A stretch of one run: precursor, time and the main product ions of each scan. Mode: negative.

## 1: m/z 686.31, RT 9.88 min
126.91 9
256.27 6
312.29 100
313.30 9
456.27 20
476.28 12
476.30 6
477.28 8
496.28 17
516.28 10
561.28 6
641.58 30
642.58 12

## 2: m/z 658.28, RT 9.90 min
126.91 36
130.99 39
266.50 38
284.26 100
312.29 71
313.29 63
428.24 65
488.26 36

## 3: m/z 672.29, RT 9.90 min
126.91 16
282.28 8
284.26 100
285.26 13
286.27 7
339.33 7
408.24 8
428.24 9
448.24 9
468.25 14
488.25 11
593.32 10

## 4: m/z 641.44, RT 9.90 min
126.91 22
161.10 10
162.10 7
244.15 8
283.27 100
284.27 14
312.28 7
316.13 62
317.13 7
317.14 16
641.45 36
641.57 14

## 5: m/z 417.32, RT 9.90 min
365.16 100

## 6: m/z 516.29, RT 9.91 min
126.91 100
196.84 52
283.26 64
338.30 56
473.39 56

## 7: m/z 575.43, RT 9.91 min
114.07 4
126.91 4
169.09 5
227.21 12
228.21 5
241.22 100
242.22 10
255.23 4
269.25 5
307.16 6
333.21 22
510.27 5
575.43 96

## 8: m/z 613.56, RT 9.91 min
283.27 100
284.27 16

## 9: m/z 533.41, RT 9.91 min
126.91 18
473.39 100
474.39 49
475.39 10
533.35 5

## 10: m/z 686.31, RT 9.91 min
126.91 22
312.28 18
312.29 100
313.30 39
367.23 11
391.02 17
456.27 13
476.28 22
477.28 15
496.28 36
497.27 14
517.30 13
641.57 57
642.58 18

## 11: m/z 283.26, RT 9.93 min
283.23 1
283.26 100

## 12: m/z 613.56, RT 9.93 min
283.26 100
284.27 18

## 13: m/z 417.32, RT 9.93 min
283.27 100

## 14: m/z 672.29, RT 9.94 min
126.91 45
284.26 100
468.24 26
468.25 23

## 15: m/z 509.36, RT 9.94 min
126.90 100
138.06 72
363.18 75

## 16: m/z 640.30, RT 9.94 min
126.90 37
283.27 100
284.27 16
305.00 5
309.15 5
316.13 20

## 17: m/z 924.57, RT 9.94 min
126.90 5
283.26 100
284.27 17

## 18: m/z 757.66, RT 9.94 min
116.93 4
126.91 10
283.26 100
284.27 15

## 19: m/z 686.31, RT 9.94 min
126.91 19
216.99 9
305.00 14
312.29 100
313.30 23
456.27 18
457.27 6
476.27 10
496.28 15
540.28 9
641.57 37
642.57 12

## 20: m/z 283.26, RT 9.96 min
265.25 1
283.24 1
283.26 100

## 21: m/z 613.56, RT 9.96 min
283.26 100
284.27 15

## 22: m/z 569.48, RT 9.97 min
126.91 10
283.26 100
284.27 28

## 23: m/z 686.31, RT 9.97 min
126.91 20
264.99 8
283.26 11
312.29 100
313.30 46
325.02 10
476.27 17
516.28 12
641.57 56
642.58 14

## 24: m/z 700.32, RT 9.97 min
126.91 6
305.01 4
312.29 100
313.29 19
456.27 10
476.28 13
477.28 5
496.28 10
516.29 10
641.57 23
642.58 6

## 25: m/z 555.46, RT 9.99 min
126.91 100
435.32 45

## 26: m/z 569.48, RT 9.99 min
126.91 20
191.11 17
283.27 100
284.27 19
509.27 17

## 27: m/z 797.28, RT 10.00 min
126.91 41
144.91 4
239.83 5
265.82 48
267.82 100
268.83 6
269.82 35
288.78 4
470.33 5
795.29 11
795.51 9
797.29 11

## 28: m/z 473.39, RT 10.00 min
219.09 17
311.01 13
457.35 13
473.39 100

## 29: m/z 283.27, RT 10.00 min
265.26 1
283.12 1
283.23 1
283.26 100

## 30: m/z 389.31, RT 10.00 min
329.29 100

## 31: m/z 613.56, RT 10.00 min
283.26 100
284.27 13

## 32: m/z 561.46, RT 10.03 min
112.98 7
126.91 10
228.20 8
501.42 7
561.46 100

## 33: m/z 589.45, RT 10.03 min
126.91 13
241.22 38
242.35 10
255.23 27
256.24 11
283.27 17
347.23 11
348.23 7
533.35 15
534.36 10
535.34 8
535.36 11
589.45 100

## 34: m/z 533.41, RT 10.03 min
126.90 19
473.39 100
474.39 28
475.38 14
533.35 8

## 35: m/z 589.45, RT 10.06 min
112.99 11
126.91 7
241.22 100
255.23 11
256.24 6
283.26 15
347.23 16
348.24 6
410.81 7
533.36 16
534.35 5
589.45 76

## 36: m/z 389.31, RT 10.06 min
329.29 100

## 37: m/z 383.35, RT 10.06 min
365.17 14
383.35 100

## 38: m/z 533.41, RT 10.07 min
126.91 25
473.38 100
474.39 41
475.39 7

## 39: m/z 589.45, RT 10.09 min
114.93 5
116.93 8
126.91 11
193.12 5
227.20 5
241.22 77
242.22 17
255.23 22
256.24 6
347.23 14
348.22 5
534.37 6
589.45 100

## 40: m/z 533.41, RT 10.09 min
126.91 21
127.00 5
219.09 5
473.39 100
474.39 61
475.39 7
533.35 8

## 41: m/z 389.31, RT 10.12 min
329.29 100

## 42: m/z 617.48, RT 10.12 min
283.26 19
284.27 35
285.27 18
363.19 100
364.18 61
531.37 76
532.38 60
533.38 23
601.45 80
602.45 51
603.45 30
617.48 54

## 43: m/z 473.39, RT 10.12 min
219.09 20
473.39 100

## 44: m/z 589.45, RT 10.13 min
112.99 40
126.91 13
241.22 68
255.23 24
256.24 18
283.27 16
528.43 11
533.35 14
534.35 17
589.45 100

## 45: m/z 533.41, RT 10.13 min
126.91 9
473.38 100
474.39 42
475.39 13
533.35 9

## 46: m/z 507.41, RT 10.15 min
449.36 100

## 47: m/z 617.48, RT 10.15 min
283.26 15
363.19 95
364.17 19
364.19 27
531.37 100
532.37 20
532.38 13
533.37 19
601.45 70
602.45 24
617.44 18
617.48 27

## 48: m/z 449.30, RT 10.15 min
363.19 100
364.19 28
365.19 9
381.20 9
433.27 56
434.26 9

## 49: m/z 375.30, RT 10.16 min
299.05 100

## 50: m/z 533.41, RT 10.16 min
126.91 9
473.39 100
474.39 24
475.38 9
533.35 5

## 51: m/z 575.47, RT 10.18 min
126.91 16
241.22 30
242.22 10
528.43 7
529.44 13
575.44 22
575.47 100

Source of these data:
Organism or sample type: Asparagopsis taxiformis
MS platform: Bruker timsTOF
Material: gametophyte thalli
Time: Summer
Sampling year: 2022
Sample: fractiontype: H'; site: Bat galim
Title: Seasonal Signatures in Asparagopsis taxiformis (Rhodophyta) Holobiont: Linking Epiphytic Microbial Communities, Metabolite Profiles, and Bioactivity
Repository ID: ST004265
